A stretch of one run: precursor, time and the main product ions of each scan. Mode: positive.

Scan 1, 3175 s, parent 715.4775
713.565 [100] 713.464 [51] 462.345 [35] 377.230 [32] 575.512 [27] 193.205 [27] 312.892 [27] 95.082 [25] 457.318 [25] 237.233 [25] 521.469 [25] 115.070 [24] 212.070 [24] 378.900 [23]

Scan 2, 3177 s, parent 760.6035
184.073 [100] 758.578 [32] 185.081 [25] 757.584 [8] 124.995 [8] 691.555 [7] 758.967 [7] 331.716 [7] 723.017 [7] 759.012 [7] 722.939 [5] 184.237 [5] 756.691 [5]

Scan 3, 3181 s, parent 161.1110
149.118 [100] 161.108 [79] 146.084 [75] 134.097 [62] 145.075 [28] 135.103 [24] 120.084 [23] 148.113 [11] 131.061 [10] 147.090 [8] 133.087 [8] 106.059 [7] 136.109 [5] 118.067 [5]

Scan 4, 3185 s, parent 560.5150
558.350 [100] 557.355 [65] 400.837 [61] 558.360 [57] 558.303 [53] 557.994 [45] 240.920 [42] 500.376 [42] 282.269 [39] 445.872 [31] 319.143 [29] 376.893 [29]

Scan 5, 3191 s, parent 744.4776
184.073 [100] 741.554 [35] 742.567 [34] 742.904 [33] 270.968 [29] 742.953 [28] 742.469 [27] 462.302 [25] 740.695 [25] 416.782 [24] 445.272 [20] 226.952 [19] 461.328 [18] 705.454 [16]

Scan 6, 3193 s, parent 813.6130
150.127 [100] 811.613 [30] 811.499 [16] 810.976 [16] 529.344 [14] 810.602 [13] 810.491 [13] 151.131 [10] 811.091 [10] 184.079 [10] 615.510 [9] 812.028 [8] 315.213 [8] 317.221 [8]

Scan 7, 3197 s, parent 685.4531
409.327 [100] 431.299 [92] 683.514 [81] 317.217 [57] 683.247 [52] 383.322 [51] 683.401 [48]

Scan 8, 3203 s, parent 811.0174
150.129 [100] 811.007 [28] 151.129 [19] 808.551 [13] 184.073 [13] 807.546 [10] 134.093 [10] 748.460 [9] 624.516 [8] 807.591 [6] 809.461 [6] 808.477 [6] 625.536 [5] 461.353 [5]

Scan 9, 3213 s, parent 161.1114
146.085 [100] 134.098 [43] 149.119 [39] 135.105 [37] 118.064 [16] 148.111 [15] 120.080 [12] 159.096 [11] 131.062 [10] 145.081 [9] 104.049 [9] 147.104 [8] 119.077 [8] 132.073 [6]

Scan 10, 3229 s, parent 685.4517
683.520 [100] 119.088 [94] 193.193 [92] 549.283 [92] 682.154 [86] 683.375 [86] 409.343 [83] 681.568 [68] 239.229 [67] 317.208 [64] 683.234 [61]

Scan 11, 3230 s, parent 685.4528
240.227 [100] 409.322 [98] 683.243 [92] 402.857 [77] 383.317 [52] 405.282 [46]

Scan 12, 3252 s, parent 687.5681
685.433 [100] 226.952 [18] 327.229 [14] 158.961 [12] 409.330 [12] 577.516 [11] 107.087 [11] 684.105 [10] 656.431 [10] 265.245 [10] 410.326 [9] 317.224 [9] 383.309 [8] 599.498 [8]

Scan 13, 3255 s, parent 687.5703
685.436 [100] 226.951 [21] 158.963 [16] 535.160 [13] 410.344 [12] 327.221 [12] 409.336 [11] 137.128 [11] 487.389 [10] 431.313 [10] 411.335 [9] 430.920 [9] 405.306 [8] 619.526 [8]

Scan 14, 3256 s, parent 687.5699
685.435 [100] 226.948 [16] 319.223 [13] 384.317 [12] 327.221 [11] 230.934 [10] 463.203 [9] 235.127 [9] 431.309 [9] 684.101 [8] 352.245 [8] 411.352 [8] 684.587 [8] 685.544 [8]

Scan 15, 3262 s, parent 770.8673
226.950 [100] 566.880 [28] 158.961 [23] 498.891 [22] 634.875 [17] 767.567 [16] 362.925 [15] 430.908 [15] 195.067 [13] 164.009 [11] 226.984 [10] 294.935 [10] 702.854 [10] 363.917 [8]

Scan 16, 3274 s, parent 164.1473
135.127 [100] 134.120 [67] 149.146 [59] 148.140 [23] 150.146 [21] 122.853 [16] 91.961 [13] 120.101 [13] 136.132 [12] 126.009 [11] 162.127 [9]

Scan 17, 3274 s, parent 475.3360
226.992 [100] 368.951 [63] 362.957 [61] 380.878 [57] 402.179 [56] 288.978 [52] 242.959 [50] 224.952 [45] 322.876 [43] 457.408 [43] 346.888 [42] 158.991 [40] 173.147 [39] 444.927 [38]

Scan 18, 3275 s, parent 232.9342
214.918 [100] 140.919 [36] 158.928 [26] 186.924 [18] 194.904 [10] 176.941 [10] 187.937 [9] 190.944 [9] 209.941 [8] 204.938 [8] 167.016 [7] 193.944 [7] 172.930 [7] 170.928 [7]

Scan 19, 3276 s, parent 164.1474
135.105 [100] 125.985 [99] 149.122 [93] 134.096 [65] 154.954 [38] 148.111 [30] 121.083 [29] 145.949 [24] 143.996 [22] 127.943 [16] 150.124 [16] 162.129 [15] 162.100 [15] 129.935 [12]

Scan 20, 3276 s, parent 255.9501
214.918 [100] 232.929 [57] 158.928 [47] 140.917 [35] 250.938 [20] 205.927 [13] 176.942 [12] 212.925 [12] 233.934 [11] 186.922 [11] 194.908 [10] 170.928 [9] 221.933 [9] 217.915 [8]

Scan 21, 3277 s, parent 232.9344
214.918 [100] 158.928 [72] 140.918 [64] 212.923 [32] 190.945 [28] 194.904 [27] 186.916 [23] 193.944 [20] 208.955 [19] 223.930 [17] 172.929 [16] 170.925 [15] 112.923 [13] 84.962 [13]

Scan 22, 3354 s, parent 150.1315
135.106 [100] 150.128 [69] 134.098 [58] 120.080 [21] 136.107 [10] 115.973 [9] 134.941 [8] 107.075 [8] 124.975 [8] 137.112 [5]

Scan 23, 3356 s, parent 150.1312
150.127 [100] 135.104 [97] 134.098 [57] 120.077 [20] 136.111 [16] 121.085 [12] 116.930 [10] 122.099 [8] 97.953 [7] 107.082 [7] 148.107 [7] 93.073 [6] 133.083 [5] 148.010 [4]

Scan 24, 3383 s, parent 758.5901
184.074 [100] 185.078 [7] 653.322 [4] 756.546 [4] 154.172 [4] 577.529 [4] 738.025 [4] 478.343 [3] 204.093 [3] 125.005 [3] 575.509 [2]

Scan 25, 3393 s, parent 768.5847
184.072 [100] 627.532 [21] 628.553 [16] 341.294 [13] 766.568 [13] 330.288 [12] 203.182 [11] 361.278 [10] 184.115 [9] 185.075 [9] 48.989 [7]

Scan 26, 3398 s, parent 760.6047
184.074 [100] 185.079 [6] 758.554 [6] 125.001 [4] 98.985 [3] 124.857 [3] 618.541 [3] 575.492 [3] 538.533 [3] 186.071 [2]

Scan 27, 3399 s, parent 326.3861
186.222 [100] 193.943 [33] 181.119 [31] 188.238 [27] 187.225 [19]

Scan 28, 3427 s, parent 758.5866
184.074 [100] 185.076 [10] 125.003 [5] 104.107 [5] 695.690 [4] 437.268 [4] 682.689 [4] 572.758 [3] 642.768 [3] 343.206 [2]

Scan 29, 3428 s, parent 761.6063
184.074 [100] 758.566 [9] 759.601 [9] 124.999 [7] 572.728 [6] 170.848 [5] 418.863 [5] 544.462 [5] 597.696 [5] 185.077 [5] 186.073 [5] 104.105 [5] 175.140 [4] 759.383 [4]

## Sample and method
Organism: Homo sapiens
Instrument: maXis
Study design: Metabolomics of human cystic fibrosis lung tissue samples analysed by mass spectrometry.
Clinical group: cystic fibrosis
Method: maXis instrument
Material: lung tissue
Dataset: CysticFibrosis LungTissue
Repository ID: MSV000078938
